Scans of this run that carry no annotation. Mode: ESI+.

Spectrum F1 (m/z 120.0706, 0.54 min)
m/e	Rel. Int.
103.0550	100
93.0698	98
79.0549	25

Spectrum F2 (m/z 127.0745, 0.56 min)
m/e	Rel. Int.
127.0758	100
83.0470	18
85.0263	18
109.0269	12
94.0088	10
125.0347	9
109.0624	9
81.0708	8
97.0297	7
108.0407	6

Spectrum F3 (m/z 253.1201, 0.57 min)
m/e	Rel. Int.
253.1233	100
139.0534	44
207.0596	23
235.1138	21
208.1302	16
151.0504	11
166.0894	11
145.0824	10
157.0714	10
140.0547	9
155.0727	9
209.1345	9
99.0118	8
211.0231	8
219.0398	8
244.0808	8
162.0813	8
213.1181	8
191.0216	7
236.1274	7
161.0602	7
171.0160	7
217.1253	7
177.0012	6
215.0313	6
167.1072	6
192.0935	6
200.0706	6

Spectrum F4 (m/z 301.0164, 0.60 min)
m/e	Rel. Int.
221.0587	100
186.0900	41
185.0824	26
223.0558	19
222.0610	13
301.0183	9
157.0890	6
219.0432	5
239.0948	5
246.0856	5
220.0518	5
108.0695	5
122.0992	5
184.0738	5
299.1061	5
169.0646	4
265.1454	4
112.0393	4
187.0886	4
202.1058	4
267.0571	3
281.1208	3
209.9900	3
132.0527	3
162.0785	3
241.1477	3
117.0701	3
211.1077	3

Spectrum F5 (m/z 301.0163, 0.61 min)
m/e	Rel. Int.
221.0581	100
186.0899	38
223.0560	18
185.0825	17
222.0641	11
301.0144	10
204.0381	4
184.0558	4
184.0791	4
207.0610	4
187.0858	4
108.0673	4
229.0118	3

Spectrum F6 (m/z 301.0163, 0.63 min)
m/e	Rel. Int.
221.0596	100
186.0908	26
223.0561	24
301.0176	19
222.0624	15
185.0819	14
187.0888	6
184.0775	5
220.0433	5

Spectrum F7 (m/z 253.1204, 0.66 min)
m/e	Rel. Int.
253.1181	100
235.1090	78
121.0419	32
122.0425	10
97.0640	10
161.0538	8
178.0564	7
236.1043	7
121.0169	7
163.0249	7
175.0851	7
236.1382	6
217.1162	6
94.0593	5
205.0871	5
166.0583	5
175.0448	5
198.1413	5
235.0752	5
151.0504	5
207.0734	5
229.0083	4
162.0762	4
111.0374	4
136.0637	4
197.9851	4
133.0516	4
215.0529	4

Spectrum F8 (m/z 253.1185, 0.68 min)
m/e	Rel. Int.
253.1198	100
235.1077	79
121.0406	25
97.0661	9
236.1022	7
234.0947	6
139.0482	6
177.0514	5
237.1103	4
180.0609	4
182.9989	4
234.9450	4
85.0662	4
124.0307	4
127.0766	4
178.0726	4
185.0388	4
157.0507	4
142.0914	3
159.0496	3
109.0995	3
209.1084	3
224.0567	3
122.0466	3
130.0670	3
157.0876	3
93.0708	3
167.0953	3

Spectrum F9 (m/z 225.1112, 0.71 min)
m/e	Rel. Int.
225.1090	100
206.0813	14
172.9513	14
206.1248	7
146.0456	6
165.0219	6
181.0255	6
163.0353	6
107.0872	6
179.0645	6
166.0967	5
216.0477	5
159.9598	5
160.0744	5
165.0939	5
194.1211	5
207.1143	5
122.0977	5
167.0617	4
181.1426	4
223.1091	4
185.0837	4
87.0426	4
178.0857	4
180.0702	4
181.1034	4
125.0759	4
142.9753	4

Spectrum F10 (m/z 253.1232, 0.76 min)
m/e	Rel. Int.
235.1097	100
121.0408	49
236.1130	18
175.0874	10
118.0830	9
133.0799	9
127.0311	8
142.0581	8
165.0793	8
234.0378	8
137.0307	8
217.1950	8
145.0324	7
107.0689	7
192.0711	7
96.0784	6
97.0636	6
188.0714	6
193.0859	6
237.9292	6
154.9378	6
237.0886	6
121.0198	6
152.0088	6
165.0385	6
207.0660	6
217.0936	6
217.2626	6

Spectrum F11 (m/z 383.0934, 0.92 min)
m/e	Rel. Int.
383.0975	100
185.0453	30
183.1018	22
163.0558	17
307.1093	16
181.0883	16
225.1135	15
223.0966	13
223.0482	13
289.1093	12
226.1091	11
367.1394	11
97.1007	10
316.1373	10
137.0938	10
193.0431	10
205.0859	10
259.0694	9
381.1805	9
132.0927	9
171.0813	9
224.1018	9
258.0761	9
302.1758	9
127.0376	8
171.0629	8
199.1091	8
203.0893	8

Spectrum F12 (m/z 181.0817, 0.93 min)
m/e	Rel. Int.
181.0780	100
171.0863	10
149.0610	6
166.0404	6
124.0466	6
96.0317	6
118.0460	5
135.0816	5
175.9989	5
177.9823	5
125.0981	5
99.0445	4
143.1069	4
142.0572	4
156.0567	4
158.9691	4
153.0340	4

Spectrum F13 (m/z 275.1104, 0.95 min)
m/e	Rel. Int.
275.1110	100
217.1000	11
175.0877	9
143.0810	7
159.0231	6
127.0396	6
185.0958	6
213.7606	6
223.0250	6
238.0086	6
186.0745	6
151.1135	6
168.9917	6
202.1270	6
246.1176	6
132.1003	5
144.0991	5
159.0773	5
130.0486	5
168.0714	5
176.0786	5
193.0009	5
215.0643	5
262.0363	5
179.0966	5
151.0796	5
221.0783	5
131.0905	5

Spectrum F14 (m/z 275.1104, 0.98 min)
m/e	Rel. Int.
275.1076	100
239.0934	11
111.0447	9
141.0954	9
175.0861	8
178.0980	7
138.0460	7
112.0875	6
239.0572	6
196.0745	6
156.0635	5
193.0861	5
238.1476	5
96.0452	5
157.0874	5
217.0982	5
257.0746	5
135.0366	5
81.0633	5
127.0365	5
151.0395	5
176.9921	5
227.0942	4
241.1119	4
272.0369	4
259.1186	4
161.0713	4
215.1512	4

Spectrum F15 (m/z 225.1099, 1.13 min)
m/e	Rel. Int.
225.1109	100
207.1023	15
127.0756	8
88.0372	6
165.1238	6
219.0564	6
183.1016	6
143.1097	5
180.1063	5
153.0531	5
149.0927	5
170.0681	5
209.0966	4
181.0845	4
156.9685	4
165.0502	4
194.0358	4
156.0948	4
209.1382	4
163.9374	4
119.0961	3
191.0812	3
211.0941	3
128.9485	3
137.0578	3
169.1217	3
215.0215	3
151.0405	3

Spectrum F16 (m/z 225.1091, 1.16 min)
m/e	Rel. Int.
225.1124	100
207.1467	9
99.0385	8
127.0362	6
160.0268	6
181.0529	6
154.9430	6
167.0487	5
151.0697	5
181.0881	5
189.1243	5
109.1024	5
131.0871	5
152.0417	5
223.0528	5
107.0485	5
85.0630	4
151.1125	4
149.1010	4
165.0509	4
164.1082	4
167.1106	4
165.0199	4
181.1145	4
82.0608	4
223.1160	4
206.0808	3
137.0594	3

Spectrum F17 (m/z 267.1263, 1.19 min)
m/e	Rel. Int.
267.1260	100
122.0623	8
207.0292	7
222.0962	7
225.1158	7
109.0161	7
179.0405	7
209.1225	7
265.0767	7
183.1083	6
146.9944	6
233.1064	6
250.1115	5
251.1237	5
200.9929	5
207.0967	5
151.0119	4
177.0391	4
199.0264	4
244.9701	4

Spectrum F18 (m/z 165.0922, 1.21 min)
m/e	Rel. Int.
123.0800	100
165.0914	47
147.0854	16
125.9866	10
95.0849	10
133.0314	8
124.0827	7
137.0815	6
148.0371	6
85.0631	6
107.0829	5
139.0043	5
148.0874	5
162.0146	5
123.9768	5
130.0289	5
79.0608	4
142.9598	4
131.0812	4
120.0852	4
143.9965	4
102.9698	4

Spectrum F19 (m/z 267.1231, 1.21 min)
m/e	Rel. Int.
267.1215	100
249.1202	12
93.0752	11
256.0745	11
223.0685	10
229.0573	8
232.0578	8
95.0981	8
156.0769	7
230.0918	7
253.1010	6
116.0659	6
167.0702	6
222.1630	6
156.0346	6
209.0089	6
237.0565	6
153.0314	6
181.0160	6
245.0082	5
119.0837	5
184.0028	5
221.0808	5
249.1521	5
182.0513	5
265.1080	5
181.0481	4

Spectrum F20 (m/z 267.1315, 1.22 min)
m/e	Rel. Int.
222.0891	100
136.0849	91
210.9983	88
256.0750	85
214.0817	82
245.0529	79
85.0619	73
121.0993	73
138.0455	73
249.0387	70
183.0447	67
136.9345	64
263.9769	64
213.0048	61
171.0441	58
175.0731	58
231.2116	58
251.1460	58
84.9583	55
203.0229	55
250.1335	55
177.0878	48
181.0527	48
249.1065	48

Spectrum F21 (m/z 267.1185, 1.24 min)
m/e	Rel. Int.
267.1211	100
238.0947	14
117.0586	13
247.0624	12
240.1315	10
238.0375	10
248.0919	10
207.0385	10
182.0780	8
197.1194	8
167.0347	8
249.1107	8
128.0270	7
123.0892	7
153.0784	7
227.0229	7
265.1010	7
157.0326	6
195.9839	6
262.9680	6
248.1261	6
201.0618	6
264.8926	5

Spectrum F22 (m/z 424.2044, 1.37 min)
m/e	Rel. Int.
223.0953	100
225.1092	47
291.0879	25
224.0966	16
139.0392	14
227.0936	7
226.1125	6
165.0552	6
123.0465	4
163.0435	4
292.0860	4
207.0709	4
241.1066	3

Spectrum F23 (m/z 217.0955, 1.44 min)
m/e	Rel. Int.
183.1014	100
201.1144	15
155.1082	12
165.0891	9
144.0834	8
189.0511	7
171.0284	6
153.0946	5
174.9886	5
143.1171	5
170.1561	5
181.0826	5
213.0006	5
99.0415	5
125.0595	5
166.0819	4
183.0253	4
199.1181	4
123.0814	4
153.0205	4
165.0085	4
141.0562	4
193.0355	4
201.0784	4
79.0544	4
100.9407	4
147.0334	3
132.0705	3

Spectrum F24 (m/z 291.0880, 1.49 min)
m/e	Rel. Int.
139.0397	100
123.0446	51
291.0878	47
165.0538	31
169.0482	21
119.0509	17
147.0447	16
207.0686	16
140.0383	12
148.0486	10
116.0722	8
151.0400	7
179.0693	7
182.0553	7
189.0550	6
249.0724	6
282.0530	6
100.0692	6
150.0600	6
161.0694	6
120.0564	6
133.0617	6
221.0825	6
217.0379	5
233.0616	5
93.0325	5
166.0613	5
169.0989	5

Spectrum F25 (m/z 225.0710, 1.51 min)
m/e	Rel. Int.
207.1028	100
149.0969	83
183.0322	74
209.1284	70
178.0435	66
182.0959	62
171.9884	60
191.0025	60
95.0827	57
141.0926	57
81.0315	55
107.0483	55
121.0996	53
120.0861	51
207.1435	51
192.0372	49
161.0944	43
190.1281	43
215.0573	43
165.0586	40
223.0941	36
123.0409	34

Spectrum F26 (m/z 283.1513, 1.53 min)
m/e	Rel. Int.
283.1523	100
227.0560	16
265.1477	10
234.0876	9
158.1038	9
225.0076	9
115.0420	7
265.1062	7
235.0873	7
123.0788	7
226.0750	7
281.1458	6
123.0131	6
177.1260	6
266.1382	6
189.0965	6
223.1185	6
139.0345	6
147.0460	6
267.1526	6
198.9874	5
266.1606	5
137.0859	5
223.0915	5
237.1507	5
196.0936	4
248.1354	4
101.0611	4

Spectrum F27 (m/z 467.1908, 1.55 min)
m/e	Rel. Int.
467.1878	100
267.1201	22
267.1608	11
223.0947	10
279.0469	9
297.1484	8
225.0836	8
305.1344	7
351.9834	7
267.0854	7
225.1100	7
234.0780	7
265.0873	7
266.1461	7
301.1501	7
303.1092	7
439.1277	6
368.1154	6
219.0721	6
287.1203	6
119.0512	6
132.1032	6
271.0430	5
407.1294	5
213.1136	5
237.0438	5
221.0783	5
265.0696	5

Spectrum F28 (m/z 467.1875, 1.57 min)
m/e	Rel. Int.
467.1892	100
267.1129	10
283.1516	6
352.0796	6
252.1203	5
450.1493	5
459.6942	5
164.0414	5
239.1441	5
352.8949	5
253.0900	4
281.1116	4
435.0043	4
464.1922	4
191.0590	4
213.0072	4
223.0915	4
294.1206	4
96.0470	4
285.1705	4
342.0162	4
311.0578	4
377.1505	4
113.0718	3
163.0744	3
257.1656	3
267.0851	3
349.1087	3

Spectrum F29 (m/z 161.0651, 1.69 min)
m/e	Rel. Int.
161.0642	100
100.1119	25
148.0567	15
100.0248	10
150.0125	9
137.0372	7
142.9991	6
159.0682	6
129.0420	6

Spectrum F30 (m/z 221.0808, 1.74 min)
m/e	Rel. Int.
221.0782	100
197.0841	12
203.1381	11
174.0365	10
180.0448	10
113.0950	10
190.0394	10
177.0885	9
133.0928	8
183.0411	8
145.0230	8
178.0798	8
189.0435	8
95.0475	8
171.1258	7
201.0315	7
205.0333	7
112.9803	7
113.9924	7
138.0224	7
187.0452	7
190.0829	7
185.1055	6
165.0924	6
107.0807	6
141.0390	5
143.0188	5
161.0143	5
